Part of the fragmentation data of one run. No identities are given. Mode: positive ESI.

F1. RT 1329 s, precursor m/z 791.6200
# s, >33%
184.0732
# m, 8-33%
185.0769	186.0776

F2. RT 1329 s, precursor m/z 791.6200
# s, >33%
184.0865
# m, 8-33%
185.0757	186.0739	762.1677

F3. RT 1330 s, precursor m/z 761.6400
# s, >33%
184.1008
# m, 8-33%
185.0490	186.0562	743.7255

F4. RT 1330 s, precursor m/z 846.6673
# s, >33%
787.6621	788.7242
# m, 8-33%
661.8171	816.5233

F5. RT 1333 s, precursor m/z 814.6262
# s, >33%
184.0493
# m, 8-33%
185.0761	795.7831
# w, <8%
186.1058	796.8404

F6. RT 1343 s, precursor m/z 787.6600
# s, >33%
184.0647
# m, 8-33%
185.0415	769.6931
# w, <8%
186.1494	768.7248

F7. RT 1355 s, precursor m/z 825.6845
# s, >33%
184.1061
# m, 8-33%
766.6509	807.7337
# w, <8%
765.6557

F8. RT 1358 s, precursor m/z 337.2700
# s, >33%
245.2481	263.2465	319.2801
# m, 8-33%
95.1146	97.1354	121.1314	123.0892	133.1435	135.1701	137.1456	147.1909	149.0896	163.1184	175.1529

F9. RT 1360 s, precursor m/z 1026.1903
# s, >33%
149.0448	221.0843	594.9378	728.9231
# m, 8-33%
225.0429	239.0947	281.0507	299.0623	400.9851	460.9509	534.9712	608.9886	654.9037	742.9725

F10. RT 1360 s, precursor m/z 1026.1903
# s, >33%
993.0407
# m, 8-33%
905.0071	1009.0500

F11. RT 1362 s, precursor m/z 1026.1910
# s, >33%
995.1785
# m, 8-33%
907.1929	1011.1514

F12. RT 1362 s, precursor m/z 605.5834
# s, >33%
299.2356	346.3273	570.5762	588.5770
# m, 8-33%
587.9385
# w, <8%
569.7105

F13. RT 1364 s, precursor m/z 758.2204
# s, >33%
149.0448	221.0843	225.0427	281.0506	299.0612	341.0174	355.0697	359.0277	415.0360
# m, 8-33%
147.0654	184.0732	239.0951	344.9760	429.0869

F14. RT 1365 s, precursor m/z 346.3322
# s, >33%
254.2951	272.3206
# m, 8-33%
95.0919	97.1104	121.1092	135.1314	149.1459	271.3189
# w, <8%
98.1255	99.0937	107.1113	111.1392	328.3394

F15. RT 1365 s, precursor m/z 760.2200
# s, >33%
149.0449	221.0845	225.0428	281.0509	283.0479	299.0615	301.0587	341.0177	343.0157	355.0697	359.0282	361.0262	415.0360	417.0347

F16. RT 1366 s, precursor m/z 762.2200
# s, >33%
149.0448	151.0414	184.0732	221.0843	281.0505	282.0511	283.0479	299.0615	300.0619	301.0587	343.0151	357.0674	361.0260	417.0345

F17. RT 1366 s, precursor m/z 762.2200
# s, >33%
281.0478	282.0486	283.0481	431.0739	433.0793	505.1462	506.1490	507.1209	638.6319
# m, 8-33%
284.0121	301.0593	430.0692	432.0897	504.1996

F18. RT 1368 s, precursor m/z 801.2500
# s, >33%
184.0480
# m, 8-33%
185.0539	782.6841
# w, <8%
783.7874

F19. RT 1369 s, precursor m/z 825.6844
# s, >33%
184.0276	766.6268
# m, 8-33%
765.7051	807.7312
# w, <8%
796.4498

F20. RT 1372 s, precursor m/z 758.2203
# s, >33%
149.0449	221.0844	225.0430	281.0509	299.0617	341.0180	355.0699	359.0283	415.0365
# m, 8-33%
147.0657	239.0948	285.0095	344.9764	429.0885

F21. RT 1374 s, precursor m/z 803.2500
# s, >33%
184.0353	759.5804
# m, 8-33%
185.0253	186.0596	760.5766	784.6447	785.7318
# w, <8%
661.6207

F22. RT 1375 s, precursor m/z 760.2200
# s, >33%
149.0448	184.0732	281.0509	299.0613
# m, 8-33%
221.0844	225.0424	283.0480	301.0583	341.0176	343.0155	355.0696	359.0277	361.0266	417.0337

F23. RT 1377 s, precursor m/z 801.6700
# s, >33%
184.0446
# m, 8-33%
185.0363	782.6927	783.6849
# w, <8%
186.0623

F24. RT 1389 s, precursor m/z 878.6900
# s, >33%
184.0475
# m, 8-33%
185.0419	819.6893
# w, <8%
186.0360	640.4753	694.8089	695.7032	848.5085	860.7333

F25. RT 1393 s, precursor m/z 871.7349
# s, >33%
688.5219	812.4894
# m, 8-33%
813.6970	853.7076
# w, <8%
572.3924	587.6006	597.5161	679.5175	686.6024	689.5414	822.9391	854.6797	863.3445

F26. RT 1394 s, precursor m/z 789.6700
# s, >33%
184.0624
# m, 8-33%
185.0440	770.7411
# w, <8%
771.7385

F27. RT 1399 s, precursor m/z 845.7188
# s, >33%
184.0731
# m, 8-33%
104.1070	185.0767	521.3298	521.8264	612.6082
# w, <8%
124.9998	264.2673	564.2818	613.6100

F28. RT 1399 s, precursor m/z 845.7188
# s, >33%
815.9457	816.7151	827.6730	836.4318	837.2997
# m, 8-33%
184.1218	521.6367	530.1481	530.9725	630.7783	631.6754	662.6015	786.6971
# w, <8%
607.4866

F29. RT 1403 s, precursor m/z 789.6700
# s, >33%
184.0666
# m, 8-33%
185.0478	770.7164	771.7736
# w, <8%
186.0578

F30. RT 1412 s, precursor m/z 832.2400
# s, >33%
355.0699
# m, 8-33%
149.0449	221.0845	225.0430	239.0948	281.0510	285.0095	299.0616	341.0180	359.0282	415.0366	429.0888
# w, <8%
400.9846

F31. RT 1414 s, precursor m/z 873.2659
# s, >33%
689.5511	813.1949	813.8855	814.7855	843.9116	854.7988	855.7535
# m, 8-33%
575.6193	690.4868	701.6384	731.7944	784.7668	829.7935	856.6476

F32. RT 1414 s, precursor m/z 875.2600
# s, >33%
815.6158	816.7357	845.1521	857.4707
# m, 8-33%
184.0782	425.3527	528.5554	631.2803	691.9023	692.6573	754.4538	835.9713	843.8250	850.0082

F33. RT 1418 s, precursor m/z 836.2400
# s, >33%
357.0676	652.6003	776.5927
# m, 8-33%
149.0447	221.0843	223.0804	281.0515	283.0479	299.0618	301.0582	355.0699	356.0706	358.0669	653.6050

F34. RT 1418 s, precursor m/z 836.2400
# s, >33%
357.0930	776.6850	777.7301
# m, 8-33%
283.0412	355.0687	356.0832	358.0970	359.0824
# w, <8%
281.1250	431.1218	505.0837	506.3427	507.1160	819.2505

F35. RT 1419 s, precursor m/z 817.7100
# s, >33%
184.0758
# m, 8-33%
185.0686	186.0927	799.8368

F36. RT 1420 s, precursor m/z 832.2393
# s, >33%
221.0844	281.0508	299.0614	355.0698
# m, 8-33%
149.0449	225.0430	239.0947	285.0093	341.0179	344.9767	359.0280	400.9844	415.0364
# w, <8%
266.9992

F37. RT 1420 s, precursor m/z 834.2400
# s, >33%
184.0732	221.0842	355.0698
# m, 8-33%
149.0448	225.0430	281.0506	282.0509	285.0089	299.0613	300.0618	341.0167	356.0709	357.0671	415.0362

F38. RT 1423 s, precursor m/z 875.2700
# s, >33%
184.0731	691.5984	815.5918	816.6013
# m, 8-33%
104.1066	146.9814	542.3276	601.4012	669.6156	692.6066	750.5428	795.5919
# w, <8%
740.1556	845.9838

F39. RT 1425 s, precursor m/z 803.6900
# s, >33%
184.0623
# m, 8-33%
185.0209	784.6920	785.6978

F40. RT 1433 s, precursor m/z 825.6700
# s, >33%
642.6069	766.5980
# m, 8-33%
641.6033	765.5958	825.6744
# w, <8%
146.9818	640.5994

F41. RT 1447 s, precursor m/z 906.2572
# s, >33%
149.0448	184.0731	221.0843	225.0427	281.0508	299.0614	341.0173	355.0696	359.0277
# m, 8-33%
239.0950	285.0094	400.9864	415.0347	429.0885

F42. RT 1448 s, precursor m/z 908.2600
# s, >33%
149.0450	221.0846	225.0430	281.0510	285.0095	299.0617	341.0180	342.0183	343.0160	355.0702	356.0710	357.0679	359.0283	361.0264

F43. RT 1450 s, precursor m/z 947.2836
# s, >33%
865.0513	873.8874	888.6998	910.9867	928.8326	929.8049
# m, 8-33%
588.6880	690.7269	758.4158	815.8893	859.9534	890.3285	909.6696	911.8205

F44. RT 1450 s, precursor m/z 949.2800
# s, >33%
863.8172
# m, 8-33%
471.2969	501.5260	545.1469	612.8561	657.1375	703.4456	864.9218	866.2770	873.9265	886.6634	890.8205	914.0756	931.9277

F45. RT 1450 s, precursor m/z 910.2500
# s, >33%
357.0815	429.1189	430.1641	431.1350	432.1386	433.1187
# m, 8-33%
341.0373	342.0142	343.0500	355.0818	356.0964	358.0896	359.0641	893.1962

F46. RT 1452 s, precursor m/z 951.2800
# s, >33%
510.5688	548.4644	703.8228	768.7523	774.5936	838.8307	851.0150	866.6933	877.7961	890.7169	891.9791	916.9452	932.9217	933.9366

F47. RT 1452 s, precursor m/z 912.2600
# s, >33%
91.9810	149.0445	184.0727	221.0847	301.0631	315.9647	343.0203	357.0660	358.0639	573.5804	635.3843	679.6730	839.1101	875.3526

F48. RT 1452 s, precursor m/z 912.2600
# s, >33%
357.0837	358.0615	359.0817	430.1237	431.1169	432.1091	433.0795	434.1089
# m, 8-33%
343.0172	355.1036	356.0664	429.1280	435.1050	895.1913

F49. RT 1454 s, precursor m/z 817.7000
# s, >33%
184.0948
# m, 8-33%
185.0600	186.0802	799.8476

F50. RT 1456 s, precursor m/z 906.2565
# s, >33%
149.0449	184.0733	221.0844	225.0430	281.0509	299.0616	341.0179	355.0699	359.0283
# m, 8-33%
239.0949	285.0094	400.9843	415.0368	429.0885

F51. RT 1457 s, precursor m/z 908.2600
# s, >33%
149.0446	221.0842	225.0430	281.0499	285.0089	299.0618	341.0174	343.0156	355.0698	356.0699	357.0672	359.0278	360.0290	361.0257

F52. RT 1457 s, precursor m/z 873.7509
# s, >33%
635.4518	690.8156	815.8031	837.7264	855.0525	856.0081	856.9014
# m, 8-33%
427.7245	599.8091	615.5223	691.7626	838.8925	845.2014	865.2720

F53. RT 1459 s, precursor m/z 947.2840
# s, >33%
815.7812
# m, 8-33%
816.8430	928.9377
# w, <8%
837.8971	888.7693

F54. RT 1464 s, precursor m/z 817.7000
# s, >33%
184.0318
# m, 8-33%
185.0585	186.1373	799.8165

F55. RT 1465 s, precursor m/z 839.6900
# s, >33%
656.6231	780.6147
# m, 8-33%
655.6185	779.6115	839.6904
# w, <8%
146.9818	654.6158

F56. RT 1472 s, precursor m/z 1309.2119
# s, >33%
1189.0878	1277.1754	1293.0055
# m, 8-33%
1188.3857	1276.5376
# w, <8%
1115.2136

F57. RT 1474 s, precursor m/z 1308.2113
# s, >33%
1188.2054	1275.6665	1276.2981	1292.2443
# m, 8-33%
1100.2715	1187.5735	1291.4614
# w, <8%
1114.1121

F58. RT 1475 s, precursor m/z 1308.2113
# s, >33%
1187.0223	1275.0813	1291.0629
# m, 8-33%
1099.0018
# w, <8%
1113.0717	1201.0161	1289.9908

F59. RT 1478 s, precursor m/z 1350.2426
# s, >33%
640.9802	852.9316	1020.5219	1083.3405	1214.8171	1250.7104	1265.8549	1290.8093	1291.4767	1307.9341	1315.7404	1332.8945	1334.0806
# m, 8-33%
1292.7583

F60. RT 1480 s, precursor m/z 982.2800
# s, >33%
149.0447	221.0841	225.0427	239.0942	281.0504	299.0612	341.0175	355.0694	359.0285
# m, 8-33%
342.0178	343.0140	356.0701	357.0663	361.0257

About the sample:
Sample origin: Homo sapiens
MS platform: LTQ Velos ETD
Study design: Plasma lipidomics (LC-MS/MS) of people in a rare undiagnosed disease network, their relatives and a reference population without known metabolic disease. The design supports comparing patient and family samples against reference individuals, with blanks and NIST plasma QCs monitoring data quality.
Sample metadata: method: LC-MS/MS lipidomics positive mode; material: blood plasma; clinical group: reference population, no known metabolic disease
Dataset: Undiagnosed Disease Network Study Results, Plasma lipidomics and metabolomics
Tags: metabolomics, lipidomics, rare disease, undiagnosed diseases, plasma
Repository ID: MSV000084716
